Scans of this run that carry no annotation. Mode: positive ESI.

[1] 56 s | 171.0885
70.0265  5
72.0420  13
81.0320  5
86.0608  16
89.0027  5
98.0633  26
113.0022  18
114.0114  6
115.0230  100
116.0250  19
123.0263  6
126.0622  8
128.0255  12
130.0368  8
138.0517  6
141.0292  10
142.0375  26
143.0405  6

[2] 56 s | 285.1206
70.0259  6
82.0158  8
83.0238  7
93.0107  3
95.0259  4
110.0393  100
111.0420  5
120.0503  35
127.0565  6
130.0360  5
130.9725  4
166.0369  8
212.0982  35
213.0995  4
224.0996  3
257.1229  11
268.0932  6
285.1202  24

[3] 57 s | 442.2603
70.0262  27
86.0605  17
116.0392  3
130.0207  11
133.0320  12
146.0330  4
147.0495  35
169.1094  8
173.1044  19
185.1422  13
188.0485  11
197.1069  6
213.0674  23
227.0837  9
230.0951  100
231.0978  12
244.1120  61
245.1148  5

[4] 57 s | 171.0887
72.0054  6
72.0421  24
85.0040  5
86.0603  21
97.0311  9
98.0618  17
100.0411  7
113.0024  13
114.0604  7
115.0225  100
116.0244  8
126.0630  5
128.0204  7
130.0352  11
138.0502  6
141.0310  8
142.0372  20
171.0907  8

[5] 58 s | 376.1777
70.0264  35
86.0606  10
116.0394  44
120.0497  10
122.0410  9
129.0739  14
136.0477  100
137.0511  10
146.0339  7
153.0753  7
188.0485  13
233.1102  95
234.1118  15
235.1361  12
239.1210  9
261.1073  9
279.1195  16
312.1798  10

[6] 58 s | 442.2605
70.0263  29
86.0606  18
130.0210  14
133.0322  13
146.0330  7
147.0495  44
169.1091  9
173.1046  24
185.1423  13
188.0484  20
197.1073  7
213.0673  26
225.1050  3
227.0837  12
230.0951  100
231.0977  11
244.1120  75
245.1149  5

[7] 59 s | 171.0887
69.0308  10
70.0262  7
72.0061  11
72.0422  20
86.0606  56
97.0311  12
98.0625  29
113.0006  18
114.0108  24
114.0608  12
115.0230  100
123.0253  10
126.0614  13
128.0271  15
130.0380  13
142.0373  24
145.0468  6
171.0875  15

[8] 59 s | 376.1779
70.0260  35
72.0421  6
86.0612  10
110.0387  8
116.0394  37
120.0511  7
122.0424  9
129.0729  11
136.0472  100
137.0509  8
188.0485  7
233.1103  92
234.1118  15
235.1370  13
239.1210  9
261.1075  7
279.1183  14
312.1780  12

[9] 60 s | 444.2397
70.0263  30
86.0606  19
130.0209  18
133.0321  13
146.0332  6
147.0497  58
148.0519  4
169.1095  7
173.1047  30
185.1422  15
188.0483  15
197.1068  8
213.0670  25
227.0842  16
230.0950  93
231.0973  8
244.1118  100
245.1143  13

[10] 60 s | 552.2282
70.0265  5
136.0475  69
137.0511  7
159.0511  10
187.0490  7
203.0818  100
204.0848  11
366.1565  4

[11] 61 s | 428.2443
70.0260  12
86.0607  11
129.0731  7
130.0210  17
146.0329  4
147.0495  59
148.0524  4
157.1080  15
188.0493  11
211.0873  4
227.0833  15
244.1119  100
245.1147  13

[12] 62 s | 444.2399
70.0263  24
86.0605  15
130.0207  17
133.0322  10
147.0496  54
148.0527  4
169.1093  6
173.1045  29
174.1085  3
185.1424  8
188.0481  5
197.1071  4
213.0673  16
227.0840  14
230.0953  63
231.0976  5
244.1120  100
245.1152  12

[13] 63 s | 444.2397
70.0263  22
86.0605  13
130.0208  18
133.0320  6
147.0495  58
148.0527  5
169.1096  8
173.1045  30
174.1076  3
185.1423  6
197.1065  4
213.0672  12
227.0841  15
230.0950  43
231.0975  4
244.1117  100
245.1151  12

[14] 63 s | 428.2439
70.0263  11
86.0608  10
129.0731  3
130.0206  18
147.0497  51
148.0515  3
157.1078  13
227.0839  13
244.1117  100
245.1146  12

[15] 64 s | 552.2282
70.0261  6
136.0474  73
137.0511  9
159.0512  10
187.0495  8
203.0817  100
204.0845  12
366.1561  4

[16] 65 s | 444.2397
70.0263  21
86.0606  12
130.0205  18
133.0325  4
147.0496  62
148.0526  5
169.1092  12
173.1044  32
174.1078  3
185.1418  4
197.1064  5
213.0674  7
227.0840  18
230.0948  27
244.1117  100
245.1149  12

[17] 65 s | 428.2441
70.0263  10
86.0605  8
130.0206  16
147.0494  57
148.0528  3
157.1077  12
227.0845  14
244.1119  100
245.1150  13

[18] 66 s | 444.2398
70.0263  17
86.0606  10
116.0395  4
130.0210  20
147.0495  56
148.0522  4
169.1092  14
173.1045  29
174.1075  4
197.1069  6
201.1019  4
213.0662  4
227.0837  17
230.0952  15
244.1119  100
245.1149  13
263.0893  4

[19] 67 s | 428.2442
70.0262  9
86.0609  8
130.0210  16
147.0497  57
148.0525  3
157.1081  13
227.0838  13
244.1119  100
245.1149  12

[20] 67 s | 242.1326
70.0263  14
84.0083  100
84.0450  4
86.0606  92
87.0643  4
98.9416  4
110.0393  4
113.0757  6
120.0500  13
129.0366  22
130.0219  5
141.0381  6
141.0751  12
152.0812  10
169.1098  16
197.1067  85
198.1094  5
225.1039  7

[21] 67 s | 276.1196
84.0082  12
91.0192  4
103.0211  4
120.0504  100
121.0542  6
175.0634  3
186.0689  12
231.0944  16
259.0913  3

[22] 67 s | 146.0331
64.9987  1
77.0016  4
89.0026  1
90.0103  1
91.0195  17
95.0145  2
104.0169  6
105.0126  2
111.9897  1
112.9978  2
117.0262  11
118.0339  7
119.0218  1
128.0200  9
129.0191  1
143.0443  1
144.0537  3
146.0331  100

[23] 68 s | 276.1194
84.0083  12
91.0195  4
103.0212  5
120.0503  100
121.0535  7
175.0627  3
186.0689  11
231.0947  15

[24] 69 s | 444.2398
70.0261  13
86.0607  8
116.0394  5
130.0206  17
147.0495  52
148.0525  4
169.1093  21
173.1048  27
197.1068  10
201.1021  4
211.1235  3
227.0841  19
228.0862  3
230.0951  6
244.1120  100
245.1146  13
263.0900  5

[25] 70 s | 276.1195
84.0081  12
91.0189  4
103.0212  4
120.0504  100
121.0536  6
175.0621  3
186.0684  13
231.0943  14

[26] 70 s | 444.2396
70.0258  19
86.0604  9
116.0391  7
130.0207  19
147.0495  56
169.1090  34
173.1044  31
197.1069  15
198.1079  4
199.0873  5
201.1020  6
227.0840  25
228.0873  5
230.0948  6
244.1116  100
245.1155  12
263.0896  7
326.1575  5

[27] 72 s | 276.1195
84.0080  12
103.0215  4
120.0504  100
121.0536  6
186.0688  11
231.0946  16

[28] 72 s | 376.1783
70.0265  33
72.0427  4
84.0445  4
86.0606  6
116.0397  33
120.0505  6
129.0734  9
136.0476  100
137.0511  12
153.0763  5
229.1362  7
233.1103  85
234.1134  12
235.1235  4
239.1224  5
261.1073  6
279.1186  12
312.1783  10

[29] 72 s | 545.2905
70.0264  7
119.0508  26
120.0519  6
153.0758  6
171.0886  7
181.0751  6
195.0552  14
199.0873  9
202.0974  7
212.0834  6
213.0681  10
215.1194  100
216.1227  14
230.0953  72
231.0979  11
298.1624  7
316.1747  23
331.1499  16

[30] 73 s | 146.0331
64.9990  1
77.0013  2
89.0027  1
91.0189  15
92.0219  1
95.0145  2
104.0168  7
105.0113  1
112.9978  1
115.0236  1
117.0262  12
118.0342  8
119.0384  1
128.0198  6
129.0203  1
143.0462  1
144.0526  1
146.0330  100

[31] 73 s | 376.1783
70.0262  29
86.0606  8
116.0394  34
119.0185  5
120.0504  7
129.0734  9
136.0474  100
137.0511  9
153.0757  4
181.0752  3
229.1362  6
233.1101  77
234.1119  9
235.1271  4
239.1214  4
261.1069  7
279.1190  15
312.1781  7

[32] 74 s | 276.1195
84.0081  11
103.0214  5
120.0502  100
121.0536  7
186.0681  13
231.0937  14

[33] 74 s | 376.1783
70.0262  39
72.0426  3
86.0611  5
116.0397  36
119.0185  5
120.0499  6
129.0726  5
136.0475  100
137.0504  10
229.1367  3
233.1107  78
234.1139  9
235.1266  4
261.1067  7
279.1184  13
280.1220  3
312.1788  6

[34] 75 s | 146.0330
77.0010  4
78.0079  1
91.0193  15
92.0215  1
94.0310  1
95.0152  1
104.0167  8
105.0116  1
112.9976  2
115.0227  1
117.0262  11
118.0344  10
128.0200  9
129.0150  1
143.0451  2
144.0202  1
144.0527  2
146.0331  100

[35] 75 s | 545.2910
70.0258  8
119.0506  25
120.0507  8
171.0887  7
183.1251  6
195.0551  13
199.0868  7
202.0989  7
213.0668  10
215.1192  100
216.1225  14
230.0950  69
231.0978  11
252.0809  6
268.1218  7
298.1639  6
316.1748  20
331.1489  19

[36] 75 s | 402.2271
70.0261  5
72.0420  22
84.0447  6
86.0607  53
87.0202  5
110.0386  9
129.0727  48
130.0757  5
133.0320  100
134.0353  8
143.0908  22
157.0711  21
171.0885  56
172.0931  5
181.0755  5
215.0829  9
232.1095  8
272.1104  5

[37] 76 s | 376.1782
70.0264  34
86.0603  6
116.0396  33
119.0188  3
120.0502  5
129.0728  6
136.0474  100
137.0512  8
233.1098  73
234.1127  8
235.1250  5
261.1077  5
279.1183  12
312.1806  4

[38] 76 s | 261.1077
70.0262  14
91.0192  18
107.0168  100
113.0397  16
119.0183  10
120.0501  20
130.0363  7
136.0475  58
147.0170  8
153.0397  6
154.0477  34
155.0554  25
175.0628  11
188.0848  9
197.1079  7
203.0612  6
233.1110  6
261.1074  10

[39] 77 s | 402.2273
70.0257  5
72.0425  14
84.0440  5
86.0612  36
110.0397  10
120.0499  9
129.0732  45
133.0320  100
143.0901  27
157.0715  14
158.0724  4
171.0885  49
181.0757  5
187.0847  8
215.0837  9
231.0923  5
232.1122  8
270.1667  4

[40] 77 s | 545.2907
70.0260  7
119.0508  24
120.0502  10
171.0884  8
195.0549  13
199.0866  11
202.0978  7
212.0825  7
213.0672  9
215.1192  100
216.1226  14
230.0948  75
231.0970  10
244.1106  9
283.0924  7
298.1612  8
316.1736  21
331.1499  19

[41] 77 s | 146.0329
77.0018  4
90.0112  1
91.0192  14
92.0216  1
95.0145  1
103.0212  1
104.0161  7
105.0125  2
111.9905  1
112.9976  3
117.0269  10
118.0335  9
119.0382  1
128.0203  10
143.0448  2
144.0189  1
144.0527  3
146.0329  100

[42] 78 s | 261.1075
70.0264  12
91.0194  15
98.0263  5
107.0168  100
108.0200  7
113.0395  15
119.0185  10
120.0496  15
136.0473  65
147.0173  7
153.0394  5
154.0476  35
155.0554  25
175.0627  5
188.0845  9
197.1066  5
233.1102  5
261.1072  9

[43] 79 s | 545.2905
70.0270  9
119.0509  24
120.0504  13
171.0888  9
195.0550  12
199.0869  12
213.0674  14
215.1196  100
216.1223  11
230.0949  77
231.0961  10
244.1133  13
261.1083  12
283.0926  19
284.0867  9
298.1628  8
316.1752  20
331.1503  17

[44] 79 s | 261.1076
70.0261  13
91.0191  14
107.0168  100
108.0205  5
113.0396  14
119.0187  9
120.0504  15
130.0362  4
136.0473  58
147.0178  7
153.0392  5
154.0475  36
155.0554  24
175.0630  5
188.0849  9
197.1068  6
233.1101  5
261.1075  8

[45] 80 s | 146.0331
64.9997  1
77.0010  3
91.0190  14
92.0228  1
94.0308  2
95.0151  3
104.0168  7
105.0131  2
111.9894  1
112.9983  1
117.0265  10
118.0341  8
128.0202  9
129.0246  1
143.0454  1
144.0215  1
144.0527  4
146.0329  100

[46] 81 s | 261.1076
70.0262  13
91.0193  16
98.0259  5
107.0167  100
108.0200  6
113.0393  15
119.0186  11
120.0502  17
130.0358  4
136.0473  65
147.0174  6
153.0392  6
154.0475  35
155.0552  24
175.0630  6
188.0849  8
197.1068  6
261.1069  9

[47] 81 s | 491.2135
70.0263  10
100.9897  6
120.0508  6
136.0473  7
154.0240  6
164.0097  7
171.0524  22
182.0218  75
183.0255  7
183.1263  9
199.0505  6
229.1362  100
230.1390  13
244.1116  9
246.0255  8
261.1073  27
263.0533  12
341.1727  6

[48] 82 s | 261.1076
70.0264  11
91.0191  14
98.0264  7
107.0168  100
108.0204  6
113.0394  15
119.0190  10
120.0502  15
136.0474  62
147.0180  7
153.0401  5
154.0478  37
155.0550  22
175.0625  5
188.0843  7
197.1079  8
233.1102  4
261.1077  8

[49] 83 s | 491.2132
70.0263  9
100.9902  5
129.0727  5
136.0115  5
144.0532  6
154.0241  7
164.0094  6
171.0518  21
182.0218  72
183.0257  7
183.1264  9
199.0505  6
229.1363  100
230.1394  15
244.1119  5
246.0254  9
261.1077  17
263.0548  11

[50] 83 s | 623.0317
289.9289  7
290.9128  4
329.9488  4
331.9429  12
351.9509  9
353.9466  5
393.9626  22
413.9701  13
415.9656  15
455.9821  18
457.9785  7
475.9898  21
477.9843  38
478.9848  4
540.0035  100
541.0072  11
558.0146  34
623.0319  98

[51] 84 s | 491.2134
70.0261  14
100.9901  8
136.0109  6
136.0471  5
154.0234  8
164.0088  6
171.0524  25
181.0379  5
182.0219  80
183.0246  8
183.1262  10
199.0501  7
229.1361  100
230.1396  16
244.1109  5
246.0256  9
261.1077  17
263.0535  10

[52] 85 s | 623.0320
125.9618  4
269.9217  4
289.9298  7
331.9432  11
351.9513  7
353.9454  5
393.9629  23
395.9570  4
413.9696  15
415.9647  14
455.9824  19
457.9793  6
475.9895  25
477.9847  40
540.0038  100
541.0066  10
558.0146  34
623.0316  99

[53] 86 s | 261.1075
70.0262  11
91.0194  9
98.0264  14
107.0167  100
108.0205  5
113.0392  16
119.0189  16
120.0504  4
136.0474  79
137.0489  6
147.0169  7
153.0396  6
154.0476  42
155.0555  24
188.0848  8
197.1068  4
233.1100  4
261.1074  8

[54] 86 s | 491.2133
70.0264  9
100.9901  5
136.0110  5
154.0238  6
164.0091  5
171.0524  22
182.0219  69
183.0255  8
183.1264  10
199.0502  5
221.0396  4
229.1363  100
230.1399  15
244.1121  4
246.0258  9
261.1077  12
263.0537  13
427.2125  4

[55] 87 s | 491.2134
70.0262  11
100.9901  7
136.0115  6
154.0233  6
164.0092  7
171.0523  24
181.0376  5
182.0219  73
183.0248  9
183.1267  10
199.0503  6
229.1362  100
230.1397  14
244.1111  6
246.0267  9
261.1076  13
263.0536  13
427.2130  5

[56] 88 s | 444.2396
70.0261  16
84.0444  4
86.0602  9
129.0730  7
130.0210  19
147.0496  49
166.0294  6
169.1101  6
173.1048  32
183.1258  5
197.1075  5
199.0862  8
227.0845  16
244.1116  100
244.1467  5
245.1143  14
261.1072  7
263.0898  16

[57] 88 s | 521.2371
107.0166  4
136.0475  16
155.0554  6
233.1105  5
261.1076  100
262.1109  19

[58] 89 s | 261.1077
70.0262  12
91.0191  11
98.0263  16
107.0168  100
108.0202  6
113.0394  15
119.0187  15
120.0504  3
136.0475  83
137.0498  6
147.0171  7
153.0397  6
154.0476  43
155.0552  25
188.0847  8
197.1069  3
233.1102  4
261.1069  8

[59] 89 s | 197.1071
70.0259  44
72.0424  12
98.0256  10
100.0426  15
105.0365  4
107.0171  12
111.9947  5
124.0826  46
126.0485  5
132.9312  4
141.1106  9
152.0824  7
153.0404  21
154.0477  100
155.0520  10
169.1096  34
180.0792  6
197.1073  43

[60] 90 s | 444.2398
70.0265  16
84.0449  4
86.0603  9
120.0506  4
130.0206  19
147.0496  56
166.0285  6
169.1095  5
173.1046  33
197.1060  5
199.0880  7
227.0839  12
231.0800  5
244.1119  100
244.1482  5
245.1139  13
261.1078  6
263.0901  16

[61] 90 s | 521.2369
107.0166  4
136.0475  16
155.0556  6
233.1102  5
261.1075  100
262.1108  19

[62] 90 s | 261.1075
70.0263  10
91.0193  9
98.0264  13
107.0168  100
108.0204  5
113.0395  16
119.0187  14
136.0474  76
137.0496  5
147.0173  7
153.0396  5
154.0476  41
155.0552  24
188.0845  8
197.1069  3
233.1100  4
261.1071  8

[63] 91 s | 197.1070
70.0262  46
72.0418  12
98.0261  12
100.0421  13
107.0168  6
111.9950  6
124.0824  39
126.0491  3
137.0431  6
141.1116  16
152.0803  6
153.0396  21
154.0474  100
155.0523  6
169.1093  27
180.0788  6
197.1074  44

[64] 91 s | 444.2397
70.0262  14
84.0446  4
86.0602  8
129.0743  4
130.0209  18
147.0495  50
148.0527  4
166.0283  6
173.1046  30
183.1254  4
197.1075  5
199.0862  6
227.0844  13
244.1117  100
244.1477  4
245.1143  12
261.1071  4
263.0898  14

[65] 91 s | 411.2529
70.0262  12
72.0424  5
116.0397  17
144.0537  5
171.1247  10
213.1033  100
214.1067  12

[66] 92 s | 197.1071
70.0264  41
72.0424  13
98.0264  12
100.0421  12
111.9947  4
124.0824  37
126.0496  4
137.0426  5
141.1109  13
152.0813  7
153.0399  17
154.0476  100
155.0516  8
169.1094  29
180.0790  6
197.1073  38

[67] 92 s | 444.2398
70.0262  14
84.0444  4
86.0607  7
120.0508  3
129.0736  5
130.0210  18
147.0496  54
148.0525  4
166.0287  6
173.1049  29
197.1069  6
199.0871  5
227.0844  14
244.1121  100
244.1476  4
245.1145  13
261.1081  5
263.0894  11

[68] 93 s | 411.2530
70.0262  12
72.0424  4
116.0397  18
144.0543  7
169.1100  3
171.1255  12
183.1256  3
213.1033  100
214.1066  15

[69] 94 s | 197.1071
70.0263  48
72.0424  14
98.0260  17
100.0420  14
111.9950  5
124.0823  46
126.0493  4
137.0424  6
141.1109  15
152.0808  6
153.0397  19
154.0476  100
155.0517  6
169.1090  26
180.0791  6
197.1070  37

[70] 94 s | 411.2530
70.0263  11
72.0423  4
116.0394  19
144.0534  6
171.1252  9
197.1067  3
213.1032  100
214.1065  11

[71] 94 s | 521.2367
107.0166  4
136.0474  16
155.0556  7
233.1106  6
261.1075  100
262.1107  19

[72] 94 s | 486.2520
70.0260  13
84.0084  6
102.0216  9
120.0510  7
129.0364  22
129.0728  7
147.0496  11
154.0238  5
171.0527  13
182.0219  39
183.1265  9
217.1134  7
229.1363  100
230.1400  10
240.0811  7
244.1118  12
263.0548  6
341.1714  8

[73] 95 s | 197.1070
70.0261  46
72.0423  15
98.0261  21
100.0422  12
111.9948  5
124.0823  46
126.0491  4
137.0432  5
141.1114  13
152.0806  4
153.0399  18
154.0476  100
155.0521  6
169.1094  29
180.0788  7
197.1070  35

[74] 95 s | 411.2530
70.0261  12
72.0421  4
110.0393  3
116.0396  19
144.0528  5
171.1249  11
213.1033  100
214.1069  13

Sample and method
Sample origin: Staphylococcus sp.
MS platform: impact HD
Preparation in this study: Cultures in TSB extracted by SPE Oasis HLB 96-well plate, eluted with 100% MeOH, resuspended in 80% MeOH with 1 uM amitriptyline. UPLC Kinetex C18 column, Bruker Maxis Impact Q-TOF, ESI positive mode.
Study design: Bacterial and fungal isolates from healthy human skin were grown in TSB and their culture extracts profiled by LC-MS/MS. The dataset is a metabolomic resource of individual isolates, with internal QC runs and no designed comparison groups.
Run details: extract: SPE HLB, 100% MeOH elution; setting: human skin isolate; medium: TSB; material: culture extract of skin isolate
Study: Human Skin Microbiome Isolates
